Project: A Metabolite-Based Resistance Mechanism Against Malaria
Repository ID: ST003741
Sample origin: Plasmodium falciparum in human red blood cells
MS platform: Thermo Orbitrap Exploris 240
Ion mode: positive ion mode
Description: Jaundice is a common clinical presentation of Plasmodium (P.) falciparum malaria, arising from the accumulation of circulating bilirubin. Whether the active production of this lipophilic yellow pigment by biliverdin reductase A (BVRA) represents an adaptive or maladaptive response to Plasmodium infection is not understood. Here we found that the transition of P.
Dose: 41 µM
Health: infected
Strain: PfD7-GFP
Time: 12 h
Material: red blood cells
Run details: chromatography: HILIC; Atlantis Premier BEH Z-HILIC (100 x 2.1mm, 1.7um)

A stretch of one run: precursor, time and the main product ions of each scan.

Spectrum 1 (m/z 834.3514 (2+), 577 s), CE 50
239.1059 100
248.3018 5
281.3672 6
287.5161 5
417.5338 6
995.5771 7
1364.2579 6
1430.4800 6

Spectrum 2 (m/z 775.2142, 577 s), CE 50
144.0731 12
296.0250 29
297.0239 73
298.0230 27
299.0154 100
322.9727 11
537.1211 39
726.7596 13
746.0796 12

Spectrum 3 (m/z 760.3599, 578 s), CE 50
193.1603 17
211.9188 17
239.1059 32
283.0696 100
284.0723 39
360.9509 16
406.6650 18

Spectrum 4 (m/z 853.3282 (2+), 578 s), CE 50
155.7082 5
165.9311 5
239.1059 100
277.0613 50
515.1546 9

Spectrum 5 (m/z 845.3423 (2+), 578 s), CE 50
239.1057 100
240.1088 13
261.0884 77
371.0150 10
665.1288 11
1169.6733 11

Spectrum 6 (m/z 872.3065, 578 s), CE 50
167.0349 37
168.0585 32
277.0618 100
587.7158 43
594.6508 44
632.5750 39
674.7168 35

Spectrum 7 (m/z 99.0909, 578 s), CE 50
41.4107 100

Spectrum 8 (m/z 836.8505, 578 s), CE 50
150.0196 34
218.8373 33
239.1062 100
454.5054 43

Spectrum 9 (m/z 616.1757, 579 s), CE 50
239.1073 26
483.1266 22
497.1433 39
498.1495 54
557.1648 76
584.4990 14
616.1768 100

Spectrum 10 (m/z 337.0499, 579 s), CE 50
67.2150 100
91.7432 91
94.9630 85
114.0814 96

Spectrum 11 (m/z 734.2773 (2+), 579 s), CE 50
239.1058 100
277.0527 60
515.1522 47
516.1494 30

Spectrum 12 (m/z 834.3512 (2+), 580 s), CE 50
228.4222 15
239.1050 100
240.1086 12
322.5082 14
327.1501 12
452.5107 12

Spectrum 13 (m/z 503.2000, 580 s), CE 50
53.9538 5
97.8521 6
190.2214 6
221.0939 8
239.1054 31
247.0919 100
263.0860 8

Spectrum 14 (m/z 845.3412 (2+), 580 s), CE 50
239.1072 100
261.0891 59
278.2276 32
503.8877 35
591.5204 31
789.4647 34

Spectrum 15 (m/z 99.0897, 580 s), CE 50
69.9162 100
86.4284 98

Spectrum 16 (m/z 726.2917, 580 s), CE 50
83.6738 48
180.4543 54
239.1059 100
261.0755 97
338.7578 51

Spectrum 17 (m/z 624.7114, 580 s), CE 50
89.0982 64
239.1075 100
296.0238 89
442.3927 68
509.5582 68

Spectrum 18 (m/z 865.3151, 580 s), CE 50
214.8896 22
245.8739 27
261.0883 100
277.0627 30
298.0744 26
342.9367 22
624.9175 23

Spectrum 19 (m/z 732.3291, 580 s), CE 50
84.0166 97
233.2298 100
308.0067 80
396.6805 84
399.1956 90
726.8184 79

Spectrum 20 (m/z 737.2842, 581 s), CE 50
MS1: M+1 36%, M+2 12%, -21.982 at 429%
157.1333 4
261.0877 100

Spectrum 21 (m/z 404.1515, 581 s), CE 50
70.0648 10
97.9568 9
131.1173 11
166.0531 19
210.0949 10
239.1056 100

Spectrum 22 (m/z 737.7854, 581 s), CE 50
157.1334 4
261.0878 100
262.0905 5

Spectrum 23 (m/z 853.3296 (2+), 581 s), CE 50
239.1062 100
240.1091 17
241.1029 14
277.0621 35
279.0594 19
557.1646 16
616.1750 27
723.3981 11
842.1927 11
851.7709 11
1015.8861 12
1034.3464 13
1580.5670 12

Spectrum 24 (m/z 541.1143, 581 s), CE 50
128.0944 13
272.9709 10
301.0105 11
303.0158 100
541.1098 14

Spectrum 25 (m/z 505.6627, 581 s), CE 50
131.8837 85
131.9323 76
239.1060 100
249.0884 86
296.0264 86

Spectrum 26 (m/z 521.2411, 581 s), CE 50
175.8245 62
283.0707 100
318.8665 68
336.8083 62

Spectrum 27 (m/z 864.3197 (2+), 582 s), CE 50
153.0723 20
260.7251 19
261.0895 100
277.0637 47
571.5576 22

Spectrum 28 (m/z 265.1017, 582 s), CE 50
85.2561 9
92.7000 10
97.6592 10
114.0725 27
228.4271 14
247.0915 100

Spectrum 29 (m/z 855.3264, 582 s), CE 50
95.0646 25
109.1219 17
239.1066 100
251.7245 17
277.0594 38
284.1382 16
498.1378 23
617.1818 32

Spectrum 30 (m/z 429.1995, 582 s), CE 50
236.8633 48
239.1085 100
275.3459 54
344.1885 56

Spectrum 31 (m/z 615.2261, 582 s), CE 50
94.6446 57
96.6556 53
113.1762 54
239.1059 100
277.0530 92

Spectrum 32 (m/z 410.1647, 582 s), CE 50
53.6903 30
70.4869 28
90.5816 37
99.1309 36
113.3174 33
117.9492 30
239.1060 100
393.5090 34

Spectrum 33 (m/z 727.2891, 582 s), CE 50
195.9618 72
239.1053 100
261.0752 80
275.3190 67
406.0982 62
409.8164 66

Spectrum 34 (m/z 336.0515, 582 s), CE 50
67.4512 94
74.6917 91
75.8578 91
76.9411 94
106.5952 100
170.5520 93

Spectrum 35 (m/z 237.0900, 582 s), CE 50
97.0762 59
128.0944 100
192.0560 38
237.0903 19

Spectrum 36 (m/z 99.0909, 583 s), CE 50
52.3802 92
61.8538 85
74.6374 100
94.4698 89

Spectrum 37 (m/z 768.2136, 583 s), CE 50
125.1064 30
139.8689 26
157.1334 37
262.0070 100
292.0236 67
293.0264 65
342.4229 26
417.9515 36
448.1402 36
500.1014 39
512.3035 32
530.1146 60

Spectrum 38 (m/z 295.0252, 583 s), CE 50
56.4499 8
117.2892 7
128.2269 8
169.0229 8
234.9690 8
295.0259 100

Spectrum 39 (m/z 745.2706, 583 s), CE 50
132.0865 89
239.0222 97
261.0893 100
309.3520 89
556.4424 96

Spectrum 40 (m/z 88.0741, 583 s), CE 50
43.0179 31
62.9287 17
66.9689 14
70.0652 58
88.0754 100

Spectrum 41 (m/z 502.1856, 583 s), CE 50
136.9516 22
239.1062 25
246.0939 100
261.0880 49
262.0910 61
263.0855 40
264.0923 22

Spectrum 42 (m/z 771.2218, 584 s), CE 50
295.0255 24
296.0246 89
297.0222 100
298.0219 79
321.9219 8
535.1217 16
536.1186 45
610.1382 9

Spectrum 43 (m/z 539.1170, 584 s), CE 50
128.0942 13
270.9708 8
299.0066 7
301.0189 100
318.7368 5
342.0477 6
505.9767 5
539.1169 12

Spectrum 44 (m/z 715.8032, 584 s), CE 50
88.0756 4
131.1178 12
152.0373 3
239.1058 100
240.1085 8

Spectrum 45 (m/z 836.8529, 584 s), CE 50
103.8671 23
239.1058 100
240.1119 27
491.9680 25
691.9159 25

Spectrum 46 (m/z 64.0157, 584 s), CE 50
45.6659 100

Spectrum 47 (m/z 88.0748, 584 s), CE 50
40.9884 18
43.0178 17
54.0007 15
70.0650 43
88.0755 100

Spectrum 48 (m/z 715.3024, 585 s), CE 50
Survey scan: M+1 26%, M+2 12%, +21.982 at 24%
88.0757 5
131.1178 11
239.1059 100

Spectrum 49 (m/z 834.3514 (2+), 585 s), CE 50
239.1061 100
240.1083 5

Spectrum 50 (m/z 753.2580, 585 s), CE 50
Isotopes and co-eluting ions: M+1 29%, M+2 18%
277.0612 100
515.1506 7

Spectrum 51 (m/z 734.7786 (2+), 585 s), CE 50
239.1059 100
277.0531 58
283.6675 6
295.0645 14
486.8520 6
515.1502 66
516.1509 16
712.7667 8

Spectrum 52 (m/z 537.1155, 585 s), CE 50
296.0251 11
297.0231 41
298.0208 20
299.0179 100
340.0434 7
505.1092 6

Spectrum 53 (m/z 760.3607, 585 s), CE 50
80.5054 34
81.6932 30
94.8942 32
193.1622 32
239.1066 100

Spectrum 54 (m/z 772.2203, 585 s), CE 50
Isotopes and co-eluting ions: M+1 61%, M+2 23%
93.8971 13
155.8409 12
176.8277 11
190.1875 12
296.0225 23
297.0224 100
298.0238 19
299.0164 97
537.1208 37
730.7694 14
754.9406 12

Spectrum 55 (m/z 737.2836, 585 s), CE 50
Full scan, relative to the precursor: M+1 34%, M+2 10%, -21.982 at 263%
157.1335 4
261.0878 100

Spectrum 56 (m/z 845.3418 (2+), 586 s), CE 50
239.1063 100
261.0884 70
499.1847 14
872.6484 10

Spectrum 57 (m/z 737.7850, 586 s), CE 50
157.1333 5
261.0877 100
262.0908 6

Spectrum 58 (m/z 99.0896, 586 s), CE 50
64.2689 100
87.1590 91

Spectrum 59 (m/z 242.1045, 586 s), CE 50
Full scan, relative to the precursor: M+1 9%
70.0650 100
88.0758 94
131.1177 95
133.1226 61

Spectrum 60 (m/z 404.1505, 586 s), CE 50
50.6804 42
54.4702 44
56.4500 41
75.2766 46
89.5673 41
102.6129 41
131.3013 49
132.6844 49
177.3606 48
196.6060 63
239.1071 100
254.2606 52

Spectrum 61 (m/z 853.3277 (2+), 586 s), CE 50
162.7309 7
239.1060 100
240.1099 10
277.0612 47
367.5521 9
515.1538 15
1684.5562 10

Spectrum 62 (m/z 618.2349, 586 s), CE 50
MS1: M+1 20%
73.0703 33
94.0676 31
202.1461 34
234.9624 37
261.0876 100
294.9210 39
382.7925 34

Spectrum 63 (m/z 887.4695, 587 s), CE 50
114.0740 85
152.0105 100
716.7003 99
